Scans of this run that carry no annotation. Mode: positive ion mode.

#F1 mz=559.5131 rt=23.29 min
280.2309; 9
418.3876; 57
461.4089; 30
501.3466; 11
503.3844; 9
514.3250; 26
524.4855; 10
541.4493; 100
542.3722; 60
550.5384; 15

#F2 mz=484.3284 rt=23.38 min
341.3039; 26
342.3067; 22
343.3106; 100

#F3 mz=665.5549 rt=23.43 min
184.1380; 48
308.2478; 28
395.2354; 65
409.2361; 40
491.3112; 34
505.2747; 26
604.4153; 54
607.4386; 46
609.4388; 69
647.7604; 100

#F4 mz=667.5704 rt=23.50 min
279.9655; 45
314.0507; 22
427.4869; 19
509.1053; 31
512.2606; 28
527.3822; 43
565.4597; 19
606.9682; 100
625.4532; 29
662.9356; 19

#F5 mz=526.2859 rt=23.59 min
167.9795; 28
465.2346; 100
483.2450; 4
526.2875; 62

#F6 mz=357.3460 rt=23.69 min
231.2319; 25
244.0230; 33
267.0277; 50
269.0672; 100
270.1175; 46
273.1933; 48
287.1132; 28
311.1218; 24
339.2344; 87
340.3105; 40

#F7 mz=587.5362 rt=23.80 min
320.1674; 11
342.3523; 23
396.4276; 14
446.5465; 12
489.3233; 12
527.2408; 16
542.2453; 15
545.2673; 22
569.3151; 100
570.3497; 40

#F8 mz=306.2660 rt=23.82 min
108.8566; 5
140.1728; 5
141.0973; 7
249.7392; 6
306.2658; 100

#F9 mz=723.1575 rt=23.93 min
184.0731; 18
196.8160; 5
212.9011; 5
245.1725; 5
301.2520; 100
410.8105; 6
441.8887; 13
460.8363; 5
497.3001; 7
625.5261; 11

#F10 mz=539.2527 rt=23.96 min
130.9658; 4
158.9917; 41
174.8994; 14
230.9684; 26
253.0391; 17
483.1339; 100

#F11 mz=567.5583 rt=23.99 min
282.2675; 31
283.2239; 35
285.3503; 26
423.4318; 29
426.3155; 18
441.3851; 15
454.9124; 16
495.4603; 36
539.3115; 24
549.5076; 100

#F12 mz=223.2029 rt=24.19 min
123.0849; 10
139.1604; 21
155.1393; 17
205.2210; 100

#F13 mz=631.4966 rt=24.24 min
194.1146; 8
206.1146; 26
208.1305; 9
220.1302; 30
234.1459; 4
250.1409; 48
318.2397; 17
320.2554; 9
334.2349; 17
631.5004; 100

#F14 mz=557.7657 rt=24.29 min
109.1018; 7
123.0415; 5
189.0310; 11
195.0992; 5
227.0480; 5
257.0578; 5
283.1087; 8
313.1192; 100
314.1220; 12
540.4748; 9

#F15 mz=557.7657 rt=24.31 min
313.1068; 100
314.0828; 14
392.3480; 18
415.4633; 8
428.7500; 9
442.4269; 9
501.3442; 55
539.4487; 24
540.4277; 31
541.2985; 13

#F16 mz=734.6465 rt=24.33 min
184.0452; 100
327.2199; 19
453.1720; 20
607.3694; 35
649.3292; 32
652.5431; 25
675.1599; 39
678.4543; 20
716.3403; 80
717.3024; 22

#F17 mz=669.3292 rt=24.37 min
181.0256; 21
227.0462; 4
245.0932; 8
283.1089; 12
313.1195; 34
369.1817; 100
501.1425; 4
557.2056; 53
613.2681; 76
669.3306; 29

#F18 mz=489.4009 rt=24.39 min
128.9540; 1
208.1315; 1
457.3746; 3
458.3773; 1
489.4024; 100

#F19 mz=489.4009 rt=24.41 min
302.3212; 20
318.3045; 17
387.3958; 15
400.9964; 27
426.3923; 18
431.2079; 29
454.2848; 15
458.4102; 32
471.2166; 100
472.4082; 51

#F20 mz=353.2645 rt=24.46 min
171.1367; 82
241.1258; 48
251.0905; 40
266.1828; 26
287.1739; 32
295.0292; 28
297.2604; 50
317.2833; 58
335.3186; 100
337.3591; 67

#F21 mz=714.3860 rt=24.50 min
181.0256; 9
245.0932; 5
283.1087; 10
313.1194; 27
369.1818; 70
501.1432; 3
557.2056; 52
613.2680; 100
669.3304; 53

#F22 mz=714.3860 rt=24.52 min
613.3580; 14
669.3348; 100
696.9388; 4

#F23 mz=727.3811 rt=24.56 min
184.0412; 38
519.4299; 9
606.6038; 8
628.5354; 100
629.5552; 30
667.1527; 13
669.3763; 9
708.5333; 13
709.4535; 16
710.4397; 10

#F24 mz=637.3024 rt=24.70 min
337.0234; 12
353.1873; 6
393.0855; 24
469.1169; 7
525.1792; 52
581.2408; 100
637.2977; 7

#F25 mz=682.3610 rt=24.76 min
115.0752; 7
117.0905; 9
353.1868; 22
510.2921; 14
525.1660; 8
581.2302; 94
581.3041; 33
637.2956; 72
637.3540; 100
682.3572; 13

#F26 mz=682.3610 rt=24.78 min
414.1090; 9
510.2419; 100
561.7296; 10
565.5699; 11
583.5299; 12
584.3376; 18
624.4766; 10
637.3242; 91
639.4886; 16
664.5116; 26

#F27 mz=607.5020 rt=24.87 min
223.1187; 3
273.1715; 3
440.3318; 4
551.3771; 20
576.4750; 4
589.5111; 6
590.4942; 6
591.4720; 3
596.8903; 3
607.4949; 100

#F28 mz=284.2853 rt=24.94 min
228.2198; 3
247.1902; 5
249.2069; 46
266.2451; 18
267.2211; 100

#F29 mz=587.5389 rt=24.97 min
392.2884; 42
489.3877; 64
527.1398; 33
529.1146; 40
531.2886; 72
544.4269; 48
545.4264; 88
551.4837; 37
569.5016; 100
570.4995; 96

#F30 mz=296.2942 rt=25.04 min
128.0614; 26
142.0640; 31
156.0876; 31
170.0703; 29
198.1358; 32
212.1867; 32
240.2713; 34
247.2179; 89
265.2022; 72
279.1612; 100

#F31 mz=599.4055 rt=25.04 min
219.1738; 85
220.1771; 100
221.1803; 35
313.2744; 4

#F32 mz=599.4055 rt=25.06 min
219.1642; 67
220.1374; 100
221.1422; 40
313.2613; 49
353.3306; 22
539.3459; 22
543.1375; 28
581.1209; 30
581.7443; 29
582.4619; 37

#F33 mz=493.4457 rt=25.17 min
228.9387; 10
274.8766; 14
291.1829; 11
299.1725; 9
353.1870; 10
375.3347; 10
421.4033; 100
439.5076; 11
447.3685; 16
475.3993; 26

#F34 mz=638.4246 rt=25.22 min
582.3084; 25
583.2799; 100
621.5134; 6
622.1751; 4

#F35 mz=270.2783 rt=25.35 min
88.1722; 50
102.7829; 25
132.6464; 21
201.6371; 10
217.7025; 41
233.1824; 100

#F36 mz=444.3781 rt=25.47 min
271.0262; 8
311.2901; 16
359.0645; 8
381.2814; 44
398.3564; 8
399.2783; 100
399.9337; 15
417.1511; 8
426.3534; 44
427.2751; 17

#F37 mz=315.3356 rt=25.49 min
135.1065; 17
187.0394; 25
245.3111; 36
255.1424; 27
257.1046; 28
259.2336; 49
269.2465; 39
270.1031; 25
297.2187; 100
298.1242; 38

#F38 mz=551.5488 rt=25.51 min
270.2280; 45
282.2144; 100
393.2712; 9
533.4205; 6
534.2396; 5

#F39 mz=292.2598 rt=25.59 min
187.1256; 23
194.1407; 17
215.1312; 13
222.1432; 11
229.1270; 12
239.2088; 9
257.2347; 37
264.2506; 13
274.2687; 70
275.1475; 100

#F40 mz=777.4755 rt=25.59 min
128.9534; 24
135.0802; 10
184.0730; 6
191.1427; 100
230.8185; 6
318.1401; 8
321.1835; 6
323.1989; 7
377.2448; 7
777.4860; 7

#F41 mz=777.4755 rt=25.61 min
321.2093; 12
377.3863; 9
473.1046; 8
508.3587; 7
640.4332; 11
655.4509; 7
678.5093; 6
696.3875; 100
719.2821; 12
759.6320; 22

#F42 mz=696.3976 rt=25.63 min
377.2622; 24
431.2666; 13
490.3809; 26
504.3231; 13
506.2512; 19
555.4605; 18
611.4989; 15
638.4651; 18
640.3721; 23
678.4714; 100

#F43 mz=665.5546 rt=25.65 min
451.4030; 6
469.3107; 10
507.3691; 9
519.5620; 5
525.2134; 12
526.2346; 4
542.3897; 4
589.3734; 5
609.3281; 100
647.4173; 12

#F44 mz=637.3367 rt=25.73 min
165.0310; 19
241.0622; 9
297.1249; 15
353.1874; 100
393.0858; 4
525.1527; 4
525.2213; 27
581.1993; 6
581.2830; 78
637.3424; 66

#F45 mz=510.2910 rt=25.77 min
124.9373; 7
167.9794; 52
185.9902; 3
449.2395; 100
467.2498; 5
510.2917; 12

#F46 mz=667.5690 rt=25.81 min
327.1380; 32
398.7421; 36
421.4653; 41
513.3479; 35
569.4434; 33
607.2458; 34
609.4045; 54
611.3585; 100
624.3066; 36
649.7460; 60

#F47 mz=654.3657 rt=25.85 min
298.3132; 91
316.2023; 76
510.3485; 29
511.3247; 46
513.5086; 42
567.2744; 33
569.2535; 47
593.5954; 26
636.4438; 73
637.4425; 100

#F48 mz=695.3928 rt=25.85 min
184.0729; 5
275.2008; 4
292.2263; 9
353.1875; 17
581.2777; 39
637.3408; 100
695.3942; 12

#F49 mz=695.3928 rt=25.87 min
637.3120; 100
677.3914; 4

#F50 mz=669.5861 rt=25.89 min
339.2520; 12
341.3300; 7
356.0625; 8
546.4436; 9
571.7109; 14
585.3377; 8
613.3450; 100
625.3444; 17
651.5836; 10
652.3037; 14

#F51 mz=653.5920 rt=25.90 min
284.7671; 18
298.3319; 38
316.2912; 100
341.2989; 11
510.3323; 43
568.4321; 15
592.1703; 34
595.3813; 18
597.3134; 11
635.3646; 16

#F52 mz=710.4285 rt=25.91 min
164.9212; 3
184.0719; 4
353.1862; 34
525.2149; 6
569.4193; 5
581.2781; 52
625.4465; 6
637.3403; 100
710.4303; 6

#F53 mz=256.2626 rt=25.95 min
85.0296; 29
102.0816; 100
135.1748; 33
169.1246; 34
196.0666; 35
213.1082; 38
214.1193; 29
227.9992; 32
238.1378; 68
239.1203; 100

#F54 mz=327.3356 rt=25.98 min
215.1043; 8
251.0034; 77
253.2553; 7
255.2505; 16
263.3119; 20
267.1452; 11
271.1567; 25
281.2871; 100
282.2469; 14
309.2134; 70

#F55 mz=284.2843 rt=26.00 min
164.0557; 4
199.1293; 3
247.1972; 7
248.1917; 31
249.2123; 51
266.2038; 59
267.2139; 100
284.2811; 5

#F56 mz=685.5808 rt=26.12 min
342.1357; 18
356.0737; 22
429.1403; 64
430.0261; 70
544.4732; 59
629.3098; 38
639.3564; 32
640.3380; 100
650.4325; 26
667.3826; 22

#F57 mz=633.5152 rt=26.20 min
95.0854; 4
194.1147; 70
208.1296; 4
219.1736; 15
220.1303; 100
318.2399; 13
320.2553; 19
336.2504; 13
491.3806; 3
633.5164; 39

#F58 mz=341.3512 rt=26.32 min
151.1180; 23
167.1440; 32
195.1794; 22
253.1107; 33
267.2020; 100
269.2679; 94
285.2801; 26
296.2720; 75
313.1812; 30
323.3370; 96

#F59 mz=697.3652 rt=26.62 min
577.5665; 7
599.5262; 62
612.0497; 3
637.3083; 100
638.3911; 6
652.3495; 5
679.5356; 6
680.3881; 4

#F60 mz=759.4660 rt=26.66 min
217.1367; 12
219.1384; 17
468.1687; 32
524.2107; 100
574.1443; 6
605.6339; 7
630.1716; 77
686.3829; 16
741.4744; 6
742.4119; 9

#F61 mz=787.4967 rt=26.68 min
367.0038; 34
458.3893; 38
521.0251; 34
524.3203; 54
646.5237; 37
689.7157; 34
702.3385; 35
744.3851; 34
769.6160; 97
770.5894; 100

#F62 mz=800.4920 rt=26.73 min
317.1264; 10
464.3757; 12
544.1593; 16
582.2739; 16
641.5309; 9
659.5330; 12
713.2521; 23
764.5375; 9
782.5675; 100
783.5913; 23

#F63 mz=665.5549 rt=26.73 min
107.0844; 3
128.9535; 5
179.1428; 3
259.2041; 5
277.2157; 46
294.2423; 100
337.0266; 5
609.2740; 12

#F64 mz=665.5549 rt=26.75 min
477.3639; 6
491.3727; 6
493.3495; 7
502.4485; 9
542.5337; 6
607.1994; 5
608.6878; 12
609.3459; 100
610.4129; 12
647.5888; 8

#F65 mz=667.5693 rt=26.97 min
296.1905; 40
387.1390; 20
569.6198; 30
575.2416; 20
609.5452; 61
611.3038; 100
622.6808; 29
639.2999; 24
649.2647; 36
650.1932; 45

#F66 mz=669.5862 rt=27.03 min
332.3752; 40
482.3851; 62
609.1556; 46
610.8698; 91
611.6948; 100
613.2374; 95
626.2340; 90
627.1609; 55
651.6060; 69
660.4524; 51

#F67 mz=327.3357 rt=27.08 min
175.1556; 6
250.8952; 100
253.1996; 9
263.2212; 6
267.1396; 10
271.2425; 9
281.1607; 31
299.2721; 4
309.2715; 31
310.2691; 6

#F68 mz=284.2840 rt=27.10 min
150.0340; 3
171.1426; 4
247.2675; 6
248.2440; 41
249.2281; 48
265.3159; 3
266.2050; 71
267.2139; 100

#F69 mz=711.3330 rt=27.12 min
487.1046; 18
488.2368; 28
590.6383; 21
591.7032; 30
605.2214; 19
612.5627; 30
613.5530; 100
623.3170; 19
626.0828; 45
693.1869; 49

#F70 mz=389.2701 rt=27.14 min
170.0933; 9
184.2368; 3
205.9769; 22
306.1418; 44
372.2089; 100

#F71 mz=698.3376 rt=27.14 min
99.0263; 11
329.0973; 15
330.1008; 10
409.0630; 15
410.0662; 12
541.1569; 29
542.1603; 63
597.2188; 21
598.2225; 100
654.2852; 28

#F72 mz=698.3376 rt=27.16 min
600.6181; 11
601.5987; 16
617.3449; 4
640.5157; 4
653.3203; 8
654.3118; 100
655.0137; 6
656.4825; 5
680.8160; 5
681.5302; 13

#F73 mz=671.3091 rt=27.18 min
243.1626; 66
299.2546; 52
355.2872; 37
527.9473; 35
573.5167; 56
612.5768; 100
652.5612; 42
653.4728; 36
654.2848; 54
662.6231; 40

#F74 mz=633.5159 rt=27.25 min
194.1147; 100
206.1146; 69
220.1303; 81
224.1251; 4
318.2398; 26
320.2554; 30
336.2503; 28
337.2454; 5
473.3711; 7
633.5167; 37

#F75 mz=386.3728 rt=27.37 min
179.1261; 13
283.2502; 15
310.3356; 26
326.2808; 33
330.2444; 19
341.2295; 48
344.3830; 12
351.2823; 22
368.3497; 100
369.3147; 37

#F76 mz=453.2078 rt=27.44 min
278.2773; 16
325.2272; 56
367.9465; 8
395.1429; 8
397.2832; 12
408.1535; 100
411.2195; 9
417.4029; 9
435.3730; 43
436.5192; 13

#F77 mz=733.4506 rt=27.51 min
184.0480; 48
465.3703; 29
548.4022; 27
648.1686; 56
659.5164; 26
670.5029; 58
689.6213; 51
708.0642; 30
715.4252; 100
716.2844; 70

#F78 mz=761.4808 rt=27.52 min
135.0801; 11
149.0957; 5
151.0751; 30
184.0730; 40
185.0770; 5
191.1427; 100
207.1375; 29
452.2160; 4

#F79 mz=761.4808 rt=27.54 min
183.9687; 3
207.0623; 7
410.1456; 8
548.1593; 9
604.2384; 4
642.4462; 4
660.2811; 10
697.5216; 3
698.4052; 86
716.4148; 100

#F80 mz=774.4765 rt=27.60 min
184.0152; 32
536.3794; 14
674.5823; 18
676.5061; 51
687.5349; 16
709.6348; 14
712.5337; 18
731.6343; 42
756.4341; 100
765.8571; 14

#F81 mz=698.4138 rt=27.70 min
191.0926; 4
452.1164; 20
508.2217; 29
586.3252; 11
600.5559; 11
642.3605; 100

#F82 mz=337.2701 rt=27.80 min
193.1330; 10
246.2576; 20
263.2514; 25
264.1848; 10
280.2283; 40
281.2589; 71
283.2616; 17
307.2739; 100
319.2665; 75
320.2943; 34

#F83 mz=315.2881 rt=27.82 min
187.0997; 10
213.1786; 8
241.0918; 13
255.1245; 9
269.2380; 6
270.1210; 5
273.0998; 4
297.2247; 100
298.2356; 4
299.0046; 4

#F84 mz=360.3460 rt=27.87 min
128.9532; 100
135.0391; 40
166.9561; 24
236.1734; 20
250.1902; 21
263.0453; 24
268.3030; 20
274.9086; 40
305.0918; 22
314.2930; 33

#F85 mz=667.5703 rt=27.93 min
172.0492; 19
280.1742; 16
296.2620; 25
317.2556; 13
375.2479; 17
582.0400; 15
583.1823; 13
609.4503; 100
611.3434; 48
649.3191; 22

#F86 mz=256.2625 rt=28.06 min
88.1187; 100
102.0968; 58
116.1053; 44
130.1708; 25
158.1805; 26
167.1116; 18
185.1246; 21
200.1204; 37
238.1907; 41
239.2539; 86

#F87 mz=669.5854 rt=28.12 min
172.0850; 11
242.2033; 10
280.2331; 19
298.2105; 34
354.3805; 26
393.2299; 8
571.5451; 9
609.4576; 7
611.5284; 100
651.2704; 11

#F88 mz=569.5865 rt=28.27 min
115.0178; 5
154.1410; 4
284.2932; 62
285.2977; 100
286.3007; 57
330.6662; 4
432.8795; 4
486.1124; 4
538.5835; 4
553.0567; 4

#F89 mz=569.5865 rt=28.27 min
284.2714; 54
285.2567; 100
286.2561; 54

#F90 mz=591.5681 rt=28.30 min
307.3010; 9
308.2007; 13
465.4346; 15
505.7244; 7
506.7138; 7
531.5615; 9
555.5241; 7
556.4617; 9
573.4662; 100
574.5108; 57

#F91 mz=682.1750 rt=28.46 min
341.2008; 97
398.0896; 38
481.2077; 33
572.4175; 50
596.7825; 44
625.0380; 41
637.4028; 40
653.4391; 35
663.4048; 100
664.4332; 88

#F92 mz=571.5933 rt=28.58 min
289.1717; 67
398.3252; 30
413.1027; 29
457.7840; 32
486.2171; 41
539.6193; 33
542.4216; 58
553.3513; 100
554.5876; 80
557.2124; 41

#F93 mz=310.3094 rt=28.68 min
123.0957; 4
125.0965; 7
163.1208; 11
179.1274; 9
191.2323; 10
198.2163; 10
212.2049; 3
226.1049; 10
293.3376; 100

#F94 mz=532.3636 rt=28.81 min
128.9537; 7
191.1426; 47
213.1244; 82
342.1446; 8
369.3355; 13
375.1710; 95
431.2337; 79
471.2823; 12
487.2961; 26
489.2931; 100

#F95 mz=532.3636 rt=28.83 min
410.3196; 3
431.3370; 22
471.2725; 32
474.3344; 3
487.2814; 100
489.3206; 19
514.4247; 12
515.3846; 7

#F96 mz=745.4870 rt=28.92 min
191.0411; 50
410.1846; 25
508.3624; 9
532.1992; 30
554.3373; 28
555.2726; 45
588.2684; 34
644.4343; 92
647.5712; 11
700.3613; 100

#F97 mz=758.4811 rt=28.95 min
227.2145; 30
255.1930; 44
281.0698; 76
341.0849; 23
429.1542; 47
503.1381; 100
702.4806; 23
740.4796; 52
741.4246; 51
750.0732; 50

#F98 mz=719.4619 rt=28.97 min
191.0744; 4
463.2793; 4
534.3400; 6
589.2949; 4
621.5703; 9
644.8737; 3
645.5880; 6
646.3785; 21
701.8364; 25
702.5400; 100

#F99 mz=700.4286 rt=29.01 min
191.0717; 41
264.0736; 15
410.1637; 15
482.2840; 72
483.2783; 7
532.1712; 27
588.2166; 34
644.3628; 100
682.4338; 13
700.4330; 62

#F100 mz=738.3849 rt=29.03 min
229.0810; 4
307.8234; 4
471.3323; 4
548.2123; 100
596.6865; 5
681.3044; 5
682.5898; 4
695.4218; 6
719.5304; 5
720.7842; 5

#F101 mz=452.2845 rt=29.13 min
95.0850; 51
109.1010; 78
128.9534; 75
142.9377; 100
149.0257; 49
168.0985; 52
191.1422; 96
364.0676; 50
392.2972; 63
398.4341; 47

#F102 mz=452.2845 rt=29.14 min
191.1404; 21
262.1309; 30
349.4023; 15
396.2039; 54
406.3545; 27
407.3068; 100
408.1476; 24
411.2113; 15
434.3062; 90
435.1891; 55

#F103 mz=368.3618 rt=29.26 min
106.0856; 21
147.8862; 7
149.0102; 6
172.0079; 6
186.1790; 6
196.9586; 9
320.0431; 6
327.0773; 100
336.2894; 32

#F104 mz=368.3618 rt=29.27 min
282.8269; 10
284.1876; 9
310.2473; 12
323.3358; 12
327.1780; 17
333.3121; 11
336.2965; 34
350.3024; 100
351.1974; 28
368.3664; 29

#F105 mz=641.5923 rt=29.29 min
300.9440; 19
332.3822; 100
547.5765; 12
556.3574; 18
561.5841; 12
582.4125; 53
585.3604; 25
598.4074; 18
609.3745; 12
623.4441; 31

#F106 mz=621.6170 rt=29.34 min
294.3411; 4
310.2635; 71
311.2527; 100
312.2674; 65
536.3566; 10
577.3738; 4
578.3599; 4
603.4939; 15
604.4677; 4

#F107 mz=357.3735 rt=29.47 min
115.0869; 14
209.0776; 15
255.1790; 29
267.0500; 16
268.0426; 25
268.9823; 100
283.1783; 17
301.1594; 20
339.2330; 85
340.0843; 26

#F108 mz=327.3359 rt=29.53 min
174.9713; 7
239.1080; 4
250.9276; 100
253.0652; 6
267.1120; 8
281.2143; 33
309.2656; 21
310.1714; 7

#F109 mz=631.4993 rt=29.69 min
194.1150; 12
206.1149; 15
220.1306; 15
222.1095; 6
236.1254; 100
318.2405; 17
334.2350; 40
336.2508; 4
463.3498; 4
631.5010; 76

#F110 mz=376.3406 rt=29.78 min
97.9931; 21
118.9537; 18
128.9530; 100
140.9265; 20
217.9307; 19
247.8923; 17

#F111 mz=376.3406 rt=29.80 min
275.2234; 11
290.9388; 12
302.3544; 12
313.1252; 13
316.0800; 10
319.0066; 11
320.0300; 24
358.2889; 22
359.1650; 49
376.3439; 100

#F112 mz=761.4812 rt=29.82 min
184.0729; 100
185.0766; 14
219.1738; 32

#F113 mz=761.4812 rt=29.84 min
183.9538; 14
203.0331; 8
219.0970; 100
520.2739; 5
576.2302; 5
632.3003; 8
687.7495; 8
688.4508; 16
743.6062; 9
744.4069; 21

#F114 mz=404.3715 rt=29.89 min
128.9530; 6
137.0183; 25
138.0215; 6
140.1071; 3
329.2421; 17
330.2458; 100
404.3745; 18

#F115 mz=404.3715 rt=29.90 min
136.9806; 17
329.2923; 15
330.3281; 100
369.2760; 7
386.2741; 4
387.3214; 19

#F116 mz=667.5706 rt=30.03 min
158.1126; 26
258.1831; 26
272.2196; 38
280.2423; 70
354.3937; 33
370.3146; 34
607.2004; 43
609.3970; 100
611.2910; 42
649.4492; 75

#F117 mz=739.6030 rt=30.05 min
564.1423; 29
599.6587; 28
641.6837; 44
666.2101; 19
679.3481; 21
680.5135; 40
694.2765; 22
695.2618; 19
721.6362; 100
722.7615; 28

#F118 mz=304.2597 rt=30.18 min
165.0355; 16
181.0445; 15
219.1262; 15
241.0377; 25
245.0582; 19
248.1771; 15
258.3110; 20
259.1015; 58
286.1713; 66
287.1239; 100

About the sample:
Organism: Mus musculus
Mass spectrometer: LTQ Orbitrap Velos
Material: brain cortex
Treatment: mock (PBS)
Strain: C57BL/6J
Method: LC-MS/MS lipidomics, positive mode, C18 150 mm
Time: 6 days
Extract: MPLEx chloroform/methanol, lipid phase
Project: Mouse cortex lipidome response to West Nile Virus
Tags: omics, lipidomics, WNV
MassIVE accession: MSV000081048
